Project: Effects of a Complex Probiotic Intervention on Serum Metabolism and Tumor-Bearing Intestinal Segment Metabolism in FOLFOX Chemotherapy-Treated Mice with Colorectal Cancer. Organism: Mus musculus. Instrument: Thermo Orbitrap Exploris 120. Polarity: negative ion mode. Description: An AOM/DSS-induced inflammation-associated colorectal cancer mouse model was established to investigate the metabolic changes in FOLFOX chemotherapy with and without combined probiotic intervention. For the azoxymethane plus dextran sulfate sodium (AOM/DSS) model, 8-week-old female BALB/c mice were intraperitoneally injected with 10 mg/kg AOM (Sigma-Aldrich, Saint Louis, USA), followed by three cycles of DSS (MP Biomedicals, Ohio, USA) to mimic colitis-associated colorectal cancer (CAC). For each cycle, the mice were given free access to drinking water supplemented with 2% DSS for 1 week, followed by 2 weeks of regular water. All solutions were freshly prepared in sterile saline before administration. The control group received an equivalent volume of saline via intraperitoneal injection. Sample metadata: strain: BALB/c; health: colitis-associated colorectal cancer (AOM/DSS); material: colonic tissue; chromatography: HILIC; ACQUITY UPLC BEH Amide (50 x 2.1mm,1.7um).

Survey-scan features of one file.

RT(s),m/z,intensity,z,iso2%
182,76.313,1.2e5,-,-
182,171.006,1.1e5,-,-
182,856.226,1.0e5,-,-
182,708.267,9.9e4,-,-
182,1156.606,9.9e4,-,-
182,659.280,9.5e4,-,-
182,228.063,8.7e4,-,-
182,810.212,8.6e4,-,-
182,207.050,8.5e4,-,-
182,847.738,8.3e4,-,-
182,646.873,1.1e6,-,-
182,550.875,9.9e5,1,41
182,119.016,8.6e5,-,-
182,253.130,7.1e5,-,-
182,886.728,4.0e5,1,-
182,757.751,3.8e5,-,-
182,352.211,3.8e5,-,-
182,787.762,3.6e5,-,-
182,744.850,3.6e5,-,-
182,738.774,3.4e5,-,-
182,984.706,3.4e5,1,-
182,982.721,3.3e5,-,-
182,806.738,3.2e5,-,-
182,807.731,3.1e5,2,-
182,855.728,2.9e5,-,-
182,805.745,2.9e5,-,-
182,856.721,2.7e5,2,-
182,137.996,2.7e5,-,-
182,190.035,2.6e5,-,-
182,253.092,2.6e5,-,-
182,906.704,2.6e5,2,-
182,824.720,2.4e5,-,-
182,826.706,2.4e5,-,-
182,706.776,2.3e5,-,-
182,986.685,2.2e5,-,-
182,1004.676,2.2e5,1,-
182,238.993,2.1e5,-,-
182,953.705,2.0e5,-,-
182,837.746,2.0e5,-,-
182,742.776,1.8e5,-,-
182,790.747,1.8e5,-,-
182,379.224,1.8e5,-,-
182,1024.645,1.8e5,1,-
182,221.154,1.8e5,-,-
182,638.810,1.8e5,-,-
182,1022.661,1.8e5,-,-
182,804.752,1.7e5,-,-
182,639.804,1.7e5,-,-
182,907.689,1.7e5,1,-
182,102.019,1.6e5,-,-
182,159.029,1.5e5,-,-
182,1080.697,1.5e5,-,-
182,690.283,1.4e5,-,-
182,788.261,1.4e5,-,-
182,412.906,1.4e5,-,-
182,1055.649,1.4e5,-,-
182,401.208,1.4e5,-,-
182,112.988,1.3e5,-,-
182,172.985,1.3e5,-,-
182,592.831,1.3e5,-,-
182,97.978,1.3e5,-,-
182,922.697,1.3e5,-,-
182,842.750,1.2e5,-,-
182,776.724,1.2e5,-,-
182,652.850,1.2e5,-,-
182,1105.630,1.2e5,-,-
182,377.208,1.1e5,-,-
182,711.249,1.1e5,-,-
182,807.235,1.1e5,-,-
182,858.210,1.0e5,2,-
182,740.268,1.0e5,-,-
182,1125.598,1.0e5,1,-
182,958.664,1.0e5,-,-
182,757.258,1.0e5,-,-
182,355.918,1.0e5,-,-
182,975.657,9.9e4,-,-
182,212.957,9.8e4,-,-
182,889.709,9.6e4,-,-
182,132.946,9.5e4,-,-
182,875.696,9.2e4,-,-
182,160.968,8.3e4,-,-
183,689.782,4.7e5,1,30
183,99.008,4.2e5,-,-
183,658.781,3.3e5,-,-
183,758.743,2.8e5,2,-
183,657.787,2.5e5,-,-
183,659.773,2.2e5,2,-
183,924.685,2.1e5,-,-
183,808.719,1.8e5,2,-
183,926.664,1.8e5,1,-
183,789.746,1.6e5,-,-
183,147.946,1.5e5,-,-
183,609.792,1.5e5,-,-
183,709.261,1.4e5,-,-
183,1076.606,1.1e5,-,-
183,976.650,1.1e5,-,-
183,876.689,1.0e5,-,-
183,777.720,1.0e5,-,-
183,166.061,9.6e4,-,-
183,877.676,9.4e4,-,-
